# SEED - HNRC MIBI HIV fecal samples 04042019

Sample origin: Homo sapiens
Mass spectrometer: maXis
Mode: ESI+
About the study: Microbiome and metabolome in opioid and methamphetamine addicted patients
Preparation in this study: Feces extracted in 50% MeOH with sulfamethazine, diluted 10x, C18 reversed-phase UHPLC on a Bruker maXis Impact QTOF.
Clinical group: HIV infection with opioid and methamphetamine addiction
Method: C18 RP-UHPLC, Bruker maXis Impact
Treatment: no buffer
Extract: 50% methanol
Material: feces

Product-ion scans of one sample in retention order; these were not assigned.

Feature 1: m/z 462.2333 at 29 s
peak_mz: [120.080,166.086,121.084,167.088,149.059,131.048,143.071,103.051]
intensity: [100,76,10,9,5,4,3,3]

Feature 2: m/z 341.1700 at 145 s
peak_mz: [341.171,205.097,241.117,187.085,196.131,101.059,339.191,206.099,177.102,123.051,145.004]
intensity: [100,30,19,12,8,6,4,4,3,3,3]

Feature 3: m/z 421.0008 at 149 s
peak_mz: [238.985,221.018,419.001,421.001,240.980,223.013,110.973,203.008,182.993,222.022,219.019,201.004,242.979,145.003]
intensity: [100,98,94,88,50,25,15,12,10,9,8,7,7,7]

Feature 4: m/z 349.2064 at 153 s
peak_mz: [251.140,120.078,130.085,180.099,110.076,138.086,207.110,305.149]
intensity: [100,83,74,65,62,62,61,60]

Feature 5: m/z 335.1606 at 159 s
peak_mz: [335.160,235.107,135.055,120.079,236.112,246.106,234.097,333.206,186.093,120.043,254.044,149.112]
intensity: [100,95,19,13,10,4,4,3,3,3,3,3]

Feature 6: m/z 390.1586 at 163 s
peak_mz: [120.081,110.069,221.052,388.218,130.086,282.172,231.117,102.054,86.096,186.093,248.134,116.070,223.105,72.080]
intensity: [100,87,84,84,78,72,71,70,62,59,54,49,47,46]

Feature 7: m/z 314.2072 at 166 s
peak_mz: [114.065,296.197,314.207,297.202,147.116,312.191,86.070,95.087,105.068,115.067,185.128,253.017,288.198,312.165]
intensity: [100,74,35,9,5,5,5,4,4,3,3,3,3,3]

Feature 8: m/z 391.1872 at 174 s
peak_mz: [391.187,273.123,291.133,274.126,245.127,159.091,136.073,120.080,141.103,173.071,292.136,389.184,186.079,84.080]
intensity: [100,74,16,15,9,8,4,4,3,3,3,3,3,2]

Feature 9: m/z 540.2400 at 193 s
peak_mz: [481.263,288.055,120.081,125.108,522.236,538.230,84.081,390.185,180.100,234.167,391.191,274.107,523.228,224.097]
intensity: [100,56,50,47,31,30,26,22,21,18,17,17,17,15]

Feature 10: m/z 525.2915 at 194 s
peak_mz: [525.292,523.306,180.101,463.284,522.225,136.076,164.076,199.108,199.146,344.078,229.118,403.166,169.102,251.108]
intensity: [100,13,5,4,4,4,4,3,3,3,3,3,3,3]

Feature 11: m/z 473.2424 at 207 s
peak_mz: [348.157,273.149,349.161,274.154,169.062,180.103,473.243,125.071,399.241,272.139,296.166,123.056,151.049,170.064]
intensity: [100,67,30,28,25,23,20,17,15,7,7,6,4,4]

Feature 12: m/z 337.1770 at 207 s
peak_mz: [164.071,136.076,182.081,124.075,165.074,180.104,137.077,168.048,96.081,134.093]
intensity: [100,32,23,13,10,5,4,4,3,2]

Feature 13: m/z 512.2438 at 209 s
peak_mz: [344.175,414.340,345.181,329.151,343.166,512.243,269.128,415.342,285.163,251.118,180.103,346.184,166.088,271.147]
intensity: [100,42,25,19,17,16,10,9,6,6,6,4,3,3]

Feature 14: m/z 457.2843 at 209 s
peak_mz: [266.156,284.166,332.101,267.157,164.072,301.194,107.050,120.081,180.104,314.091,160.113,382.252,333.102,129.105]
intensity: [100,36,36,20,19,18,14,12,9,9,8,7,7,6]

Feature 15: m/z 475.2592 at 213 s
peak_mz: [475.260,180.103,350.174,171.076,125.071,181.106,290.151,415.235,183.078,335.112,169.062,430.299,208.099,126.093]
intensity: [100,86,27,20,13,11,10,9,8,4,4,4,4,4]

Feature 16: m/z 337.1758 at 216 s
peak_mz: [164.071,136.076,182.081,124.076,165.074,166.088,96.081,137.079,122.060]
intensity: [100,39,12,7,6,2,2,2,2]

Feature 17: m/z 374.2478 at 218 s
peak_mz: [232.134,249.162,206.118,220.136,194.119,233.139,188.145,136.112,210.129,250.160,180.104,372.237,188.107,189.140]
intensity: [100,77,72,45,25,21,14,14,12,12,10,10,8,8]

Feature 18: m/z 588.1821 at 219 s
peak_mz: [544.191,180.103,387.079,588.183,509.152,545.191,499.172,527.169,526.178,418.147,173.130,405.090,388.073,528.173]
intensity: [100,45,42,37,29,29,21,20,16,16,15,14,13,13]

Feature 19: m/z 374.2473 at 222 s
peak_mz: [234.151,174.129,168.103,235.154,359.232,216.140,206.119,251.179,220.133,180.104,193.109,275.177,108.082,126.092]
intensity: [100,27,20,16,9,8,8,7,4,4,4,4,4,3]

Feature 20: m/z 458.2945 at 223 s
peak_mz: [458.294,414.304,415.307,180.103,396.294,371.284,370.277,412.289,416.310,397.297,372.290,98.096,356.265,181.106]
intensity: [100,61,19,15,9,5,3,3,3,2,2,2,1,1]

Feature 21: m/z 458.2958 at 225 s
peak_mz: [458.296,414.305,180.103,415.309,396.294,371.285,370.279,331.167,412.287,98.096,416.313,397.297,139.053,181.106]
intensity: [100,84,32,27,14,8,7,5,5,4,4,4,2,2]

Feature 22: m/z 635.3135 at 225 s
peak_mz: [343.169,344.173,635.315,510.228,467.244,511.236,466.239,345.175]
intensity: [100,23,20,5,5,5,4,3]

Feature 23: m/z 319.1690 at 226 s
peak_mz: [148.077,166.088,194.083,176.072,134.061,135.068,149.081,106.066,259.147,167.091,136.076,132.082,124.077,195.086]
intensity: [100,67,52,21,18,9,9,9,6,6,5,4,4,4]

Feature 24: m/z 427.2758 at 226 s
peak_mz: [250.161,251.164,268.173,120.081,285.199,117.070,269.174,427.277,384.268,129.071,180.103,91.055,115.090,286.202]
intensity: [100,22,21,12,7,6,4,4,3,3,3,2,2,2]

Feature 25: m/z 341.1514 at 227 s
peak_mz: [217.072,341.151,218.077,152.053,295.143,124.075,148.073,313.150,199.114,198.053,91.054,183.116,187.111,159.079]
intensity: [100,49,10,9,8,7,7,6,6,6,6,6,5,5]

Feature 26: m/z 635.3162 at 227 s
peak_mz: [343.169,344.173,635.315,510.227,511.235,466.241,633.349,467.244,345.176,632.357]
intensity: [100,22,18,6,5,4,4,3,3,2]

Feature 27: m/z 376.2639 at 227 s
peak_mz: [234.152,174.128,168.104,235.153,359.243,251.175,175.133,216.140,254.102,299.218,161.122,293.191,166.087,108.083]
intensity: [100,22,21,18,11,9,7,7,6,5,5,5,5,4]

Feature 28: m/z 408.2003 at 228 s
peak_mz: [172.008,124.040,108.045,220.172,202.161,237.199,120.081,146.098,257.098,408.200,129.070,173.011,164.109,174.005]
intensity: [100,40,21,16,16,14,13,9,9,8,8,8,6,4]

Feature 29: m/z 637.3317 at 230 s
peak_mz: [344.176,343.169,637.331,345.180,469.263,512.245,470.266,299.179,513.249,510.231,635.321,633.848,346.183,634.353]
intensity: [100,36,30,22,17,12,7,6,5,4,4,3,3,2]

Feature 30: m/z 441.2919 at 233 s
peak_mz: [250.162,268.172,251.165,285.199,120.081,117.070,269.176,366.258,384.269,129.103,72.081,286.202,91.054,146.097]
intensity: [100,30,22,16,12,7,7,6,6,5,4,3,3,2]

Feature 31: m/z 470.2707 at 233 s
peak_mz: [345.184,344.176,470.271,346.188,156.078,166.087,343.167,285.165,180.103,110.072,126.092,468.255,468.307,286.169]
intensity: [100,74,36,21,17,14,9,9,8,8,7,7,5,4]

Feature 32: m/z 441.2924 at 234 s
peak_mz: [250.162,268.173,251.164,285.200,120.081,117.070,129.104,269.176,366.260,384.269,105.072,91.055,72.080,286.202]
intensity: [100,35,22,14,13,9,6,6,5,5,4,4,3,3]

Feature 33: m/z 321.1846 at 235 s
peak_mz: [150.092,168.103,108.081,136.076,178.088,126.092,196.099,83.086,233.167,275.178,151.095,134.098,137.080,109.086]
intensity: [100,71,59,57,38,29,23,17,9,8,8,7,6,6]

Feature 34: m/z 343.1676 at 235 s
peak_mz: [343.166,315.173,297.162,147.121,133.102,289.179,121.064,212.108,193.127,147.079,148.077,180.100,335.149,91.056]
intensity: [100,12,12,6,6,5,4,4,4,4,4,4,4,4]

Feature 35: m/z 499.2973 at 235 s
peak_mz: [250.161,268.171,251.165,187.109,202.066,285.200,180.104,410.248,120.081,269.176,156.062,166.090,343.173,117.071]
intensity: [100,48,41,35,30,25,22,18,14,14,13,12,11,10]

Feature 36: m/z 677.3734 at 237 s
peak_mz: [677.375,133.087,392.204,180.105,156.013,675.280,674.363,414.187,305.158,674.870,393.212,375.198,349.185,284.206]
intensity: [100,18,15,10,9,8,7,7,6,6,6,5,5,5]

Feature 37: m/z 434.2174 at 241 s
peak_mz: [198.024,134.061,283.115,199.027,108.045,120.082,162.068,150.056,129.071,202.161,146.097,434.216,200.021,156.012]
intensity: [100,31,14,11,9,8,8,6,5,5,5,4,4,4]

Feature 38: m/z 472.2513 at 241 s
peak_mz: [180.104,347.164,303.175,181.107,124.076,168.067,348.166,304.176]
intensity: [100,16,16,12,6,5,5,4]

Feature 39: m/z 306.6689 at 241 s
peak_mz: [250.162,154.034,91.055,98.006,126.038,155.030,117.071,138.038,251.166,120.082,214.182,266.157,107.050,172.044]
intensity: [100,94,41,38,37,31,29,26,23,22,20,20,19,18]

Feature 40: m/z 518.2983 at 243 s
peak_mz: [398.348,518.299,399.351,271.147,400.353]
intensity: [100,58,30,4,4]

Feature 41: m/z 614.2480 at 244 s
peak_mz: [263.178,172.008,264.182,245.168,261.162,202.161,146.098,124.040,408.201,282.152,129.071,120.081,443.243,434.184]
intensity: [100,31,16,15,14,10,7,7,7,6,6,6,6,5]

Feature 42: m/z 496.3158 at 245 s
peak_mz: [416.359,398.347,417.361,399.353,180.103,250.163,418.364,494.229,202.086,184.075,494.323]
intensity: [100,45,26,18,10,5,5,5,5,4,4]

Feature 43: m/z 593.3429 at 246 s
peak_mz: [344.178,343.171,593.342,345.181,468.256,469.263,591.326,470.267,346.184,466.241,467.248]
intensity: [100,71,34,21,19,16,6,4,3,2,2]

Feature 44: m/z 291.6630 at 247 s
peak_mz: [138.038,250.162,181.045,91.055,117.071,120.082,251.166,129.071,139.042,105.070,140.034,70.995,98.006,72.081]
intensity: [100,62,29,20,19,17,14,11,8,8,4,4,4,4]

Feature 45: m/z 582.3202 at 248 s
peak_mz: [250.162,285.200,268.173,199.056,384.270,251.165,181.045,366.261,286.204,582.320,270.130,410.251,120.082,269.178]
intensity: [100,51,40,35,29,22,17,14,13,13,12,11,11,10]

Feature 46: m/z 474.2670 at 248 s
peak_mz: [180.103,472.193,181.107,126.092,472.256,301.161,257.130,138.091,347.156,133.104,168.104,472.312,219.143,169.139]
intensity: [100,33,15,9,6,6,5,5,4,4,4,4,3,3]

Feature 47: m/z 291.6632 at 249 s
peak_mz: [138.039,250.162,181.046,117.071,91.054,120.082,251.165,129.071,105.070,156.048,139.043,140.035,98.006,146.097]
intensity: [100,52,26,21,20,15,13,12,9,8,8,6,6,5]

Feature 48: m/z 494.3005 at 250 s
peak_mz: [396.332,414.344,494.300,416.356,397.337,398.346,415.346,180.104,167.119,417.359,183.117,195.114,184.074,399.355]
intensity: [100,50,38,26,22,21,18,13,13,12,11,10,9,7]

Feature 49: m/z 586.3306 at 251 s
peak_mz: [311.181,430.242,250.163,431.242,312.182,410.251,102.056,294.151,285.200,120.081,268.172,411.252,251.166,180.103]
intensity: [100,82,59,32,27,25,22,19,19,16,12,11,11,9]

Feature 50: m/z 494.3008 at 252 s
peak_mz: [414.343,396.332,415.346,397.335,494.300,416.349,398.338]
intensity: [100,49,30,14,12,4,2]

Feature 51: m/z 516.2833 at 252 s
peak_mz: [516.283,396.332,397.335,398.339,98.096,418.316]
intensity: [100,30,9,1,1,1]

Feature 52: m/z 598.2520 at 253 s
peak_mz: [156.013,245.168,263.178,202.161,261.162,129.070,241.103,246.171,418.186,172.008,189.104,108.045,157.015,392.205]
intensity: [100,51,24,17,16,11,11,10,10,9,9,9,7,7]

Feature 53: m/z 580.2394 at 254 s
peak_mz: [156.012,424.195,113.060,241.102,69.033,425.198,406.214,273.092,234.150,84.081,157.016,172.008,108.045,152.072]
intensity: [100,83,42,34,26,22,17,9,9,8,8,8,6,6]

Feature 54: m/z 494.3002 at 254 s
peak_mz: [414.342,396.331,415.345,397.334,492.216,494.300,416.352,398.346,367.130,491.267,492.274,180.103]
intensity: [100,57,32,16,13,11,8,8,8,6,3,3]

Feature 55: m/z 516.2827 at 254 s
peak_mz: [516.282,396.331,397.333,398.346,180.105,514.305,301.156,389.108,124.077,345.147,216.078,514.207,513.307,198.075]
intensity: [100,30,18,7,5,4,4,4,3,3,2,2,2,2]

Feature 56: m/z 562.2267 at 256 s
peak_mz: [393.242,202.160,320.152,394.245,375.232,172.007,208.097,321.155,234.152,156.012,315.173,203.164,250.162,520.251]
intensity: [100,59,58,23,21,18,12,11,9,9,8,8,8,7]

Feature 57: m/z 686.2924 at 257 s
peak_mz: [139.050,237.197,113.060,392.201,486.255,250.066,186.103,686.292,69.033,530.247,95.061,180.102,487.257,626.303]
intensity: [100,88,53,46,41,39,37,36,28,27,24,23,18,15]

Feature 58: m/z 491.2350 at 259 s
peak_mz: [155.027,284.143,213.069,187.090,156.048,169.081,285.148,98.005,266.134,195.059,414.339,138.037,156.031,245.129]
intensity: [100,71,68,45,20,18,18,16,15,15,13,11,11,8]

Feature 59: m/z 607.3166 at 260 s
peak_mz: [414.184,180.102,604.233,317.151,303.171,605.236,415.186,301.156,458.177,318.153,416.184,440.165,315.134,181.104]
intensity: [100,79,74,55,49,42,31,22,12,11,10,9,9,8]

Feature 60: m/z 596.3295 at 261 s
peak_mz: [284.144,285.197,155.027,250.160,213.070,187.090,312.138,268.170,410.245,285.146,286.199,375.209,596.329,392.234]
intensity: [100,52,51,47,45,40,32,31,23,17,11,10,10,10]

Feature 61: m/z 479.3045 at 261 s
peak_mz: [167.118,195.112,168.120,250.159,477.250,180.103,359.159,358.152,196.120]
intensity: [100,21,12,5,4,4,3,3,2]

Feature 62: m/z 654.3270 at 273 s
peak_mz: [250.157,426.179,300.135,586.212,284.140,311.175,365.164,203.080,251.157,347.151,98.003,155.023,382.191,268.166]
intensity: [100,92,52,37,33,32,31,29,28,28,27,27,24,24]

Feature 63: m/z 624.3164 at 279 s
peak_mz: [622.026,540.003,250.157,477.986,558.011,309.194,199.052,475.992,120.079,408.261]
intensity: [100,10,9,4,3,3,2,2,2,2]

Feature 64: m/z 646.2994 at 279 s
peak_mz: [646.300,588.259,474.232,589.263,448.253,180.100,573.216,301.154,590.253,475.242,449.262,644.253,644.385,570.245]
intensity: [100,73,32,24,14,10,8,8,7,6,6,5,5,4]

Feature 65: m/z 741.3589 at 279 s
peak_mz: [284.141,430.230,187.088,312.134,311.173,213.066,431.233,155.026,250.157,285.145,266.130,102.053,169.078,426.185]
intensity: [100,86,43,37,35,33,32,30,21,19,17,16,15,12]

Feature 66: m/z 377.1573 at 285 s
peak_mz: [98.005,155.026,266.152,138.036,187.089,156.046,213.068,284.160,107.047,169.078,344.256,361.282,120.080,99.008]
intensity: [100,55,26,21,16,15,13,11,10,9,9,7,7,7]

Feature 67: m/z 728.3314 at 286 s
peak_mz: [284.141,312.135,187.089,417.200,213.068,155.025,266.132,285.145,250.157,418.205,169.078,195.057,294.126,300.136]
intensity: [100,44,42,42,36,28,17,16,14,11,9,7,7,7]

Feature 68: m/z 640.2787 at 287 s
peak_mz: [426.184,250.158,187.107,98.004,365.167,347.157,382.195,427.186,507.241,268.171,251.160,215.100,311.175,169.078]
intensity: [100,60,57,37,31,27,26,25,22,21,19,15,15,14]

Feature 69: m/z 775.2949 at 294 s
peak_mz: [775.294,701.258,573.216,702.260,703.259,574.218,745.284,586.247,746.289,704.260,133.085,225.068,575.220,529.228]
intensity: [100,44,20,20,8,7,5,3,2,2,2,1,1,1]

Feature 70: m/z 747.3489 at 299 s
peak_mz: [745.281,747.346,573.210,574.215,180.101,687.237,688.243,197.124,715.270,547.231,716.266,298.117,575.208,529.238]
intensity: [100,73,48,22,21,14,7,7,7,6,5,5,4,4]

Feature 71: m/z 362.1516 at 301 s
peak_mz: [98.004,250.157,138.036,181.042,268.168,117.068,251.161,120.079,199.052,91.053,156.046,99.007,139.038,285.194]
intensity: [100,86,65,31,22,17,17,17,14,7,7,6,6,6]

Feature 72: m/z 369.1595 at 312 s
peak_mz: [156.046,98.005,213.068,250.157,187.088,157.049,284.140,126.036,268.168,117.069,158.042,251.160,214.070,120.079]
intensity: [100,49,33,20,15,10,8,6,5,5,5,4,4,3]

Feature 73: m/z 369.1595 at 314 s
peak_mz: [156.046,98.004,213.067,250.157,187.088,157.049,284.140,126.036,117.069,120.078,251.159,70.993,158.043,91.054]
intensity: [100,51,27,16,16,10,7,7,6,5,4,4,3,3]

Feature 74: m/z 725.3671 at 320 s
peak_mz: [268.146,197.073,430.232,171.094,296.141,140.051,269.149,311.174,431.235,250.157,297.143,198.076,102.054,172.096]
intensity: [100,71,63,58,43,32,19,18,17,9,9,9,7,6]

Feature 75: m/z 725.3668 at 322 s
peak_mz: [268.146,197.073,430.231,171.093,140.051,296.140,431.234,311.173,269.150,266.131,102.054,250.156,297.143,195.058]
intensity: [100,74,60,52,35,34,19,19,17,14,12,11,8,8]

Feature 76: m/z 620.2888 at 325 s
peak_mz: [167.116,195.111,264.115,168.120,196.115,265.118,540.004,292.109,98.004,212.138,620.287]
intensity: [100,35,18,11,4,3,3,3,2,2,2]

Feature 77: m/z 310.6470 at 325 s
peak_mz: [167.116,98.005,113.070,168.121,117.068,125.070,250.158,112.061,120.080,91.053,129.067,158.095,85.076,251.161]
intensity: [100,24,11,8,6,6,6,5,4,4,4,3,3,2]

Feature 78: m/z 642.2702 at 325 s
peak_mz: [642.270,598.280,527.259,599.286,516.190,528.263,501.282,380.194,448.163,517.195,217.093,511.264,409.218,484.255]
intensity: [100,7,5,2,2,2,2,1,1,1,1,1,1,1]

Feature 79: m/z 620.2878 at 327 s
peak_mz: [540.004,167.116,197.073,268.145,477.989,558.013,171.094,475.990,393.969,195.112,455.988,413.975,140.051,264.115]
intensity: [100,57,41,35,33,30,23,21,20,20,18,15,14,11]

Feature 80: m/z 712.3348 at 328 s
peak_mz: [268.146,197.073,171.094,296.141,140.051,417.200,269.150,250.157,297.144,198.075,418.203,172.096,270.144,199.069]
intensity: [100,65,49,40,28,24,16,8,7,7,7,5,4,3]

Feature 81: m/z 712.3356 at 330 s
peak_mz: [268.146,197.073,171.094,296.141,140.051,417.201,269.149,266.131,250.158,195.057,169.077,198.076,418.205,294.127]
intensity: [100,75,55,40,34,25,19,18,16,14,11,8,8,8]

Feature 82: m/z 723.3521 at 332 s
peak_mz: [268.145,171.057,268.112,197.073,197.036,428.212,426.180,250.157,171.093,266.132,296.139,98.005,140.052,429.225]
intensity: [100,78,56,52,46,42,41,35,32,29,24,24,15,14]

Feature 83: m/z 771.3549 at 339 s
peak_mz: [268.146,197.073,171.094,476.220,296.141,140.051,311.174,269.149,285.195,410.243,266.131,477.224,329.185,250.156]
intensity: [100,57,55,45,43,25,20,20,19,15,15,13,10,9]

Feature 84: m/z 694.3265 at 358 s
peak_mz: [268.147,197.073,296.141,171.094,140.051,488.216,269.149,381.178,198.076,489.223,233.132,245.127,297.141,169.079]
intensity: [100,56,47,42,23,23,17,8,8,7,6,6,5,4]

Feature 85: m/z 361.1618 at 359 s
peak_mz: [140.051,197.073,98.005,250.157,171.093,268.146,141.054,198.076,117.068,251.160,142.048,120.079,347.157,99.007]
intensity: [100,45,45,26,25,14,9,6,5,5,4,4,3,3]

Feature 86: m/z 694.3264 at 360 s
peak_mz: [268.146,197.073,171.093,296.141,488.215,140.051,269.148,297.141,198.075,381.183,489.223,266.130,172.096,233.132]
intensity: [100,69,49,45,29,23,15,10,10,8,8,7,6,6]

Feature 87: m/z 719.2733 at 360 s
peak_mz: [268.146,197.073,296.141,171.094,140.051,426.183,269.149,297.144,198.076,172.097,250.158,427.186,270.144,507.241]
intensity: [100,60,45,45,24,15,14,6,6,4,4,4,3,3]

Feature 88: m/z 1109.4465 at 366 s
peak_mz: [562.219,245.163,418.177,392.198,156.010,563.226,241.101,419.182,246.166,393.203,261.161,953.410,518.232,389.207]
intensity: [100,99,77,53,34,34,23,23,20,14,14,13,12,12]

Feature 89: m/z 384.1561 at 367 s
peak_mz: [186.040,98.004,140.051,250.158,243.059,217.080,188.036,120.082,187.042,89.040,244.062,268.170,95.085,100.000]
intensity: [100,59,40,32,31,21,16,11,11,8,8,7,7,6]

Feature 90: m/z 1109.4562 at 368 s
peak_mz: [392.198,245.162,562.219,418.179,156.010,393.200,241.098,518.231,563.220,394.203,419.182,113.058,261.157,202.157]
intensity: [100,58,50,47,29,28,18,15,13,12,10,9,8,8]

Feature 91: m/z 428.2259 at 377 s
peak_mz: [365.684,366.182,335.673,366.687,193.110,329.176,336.172,393.255,166.085,299.156,151.078,252.124,367.195,377.283]
intensity: [100,54,17,14,9,8,8,7,7,7,6,5,5,5]
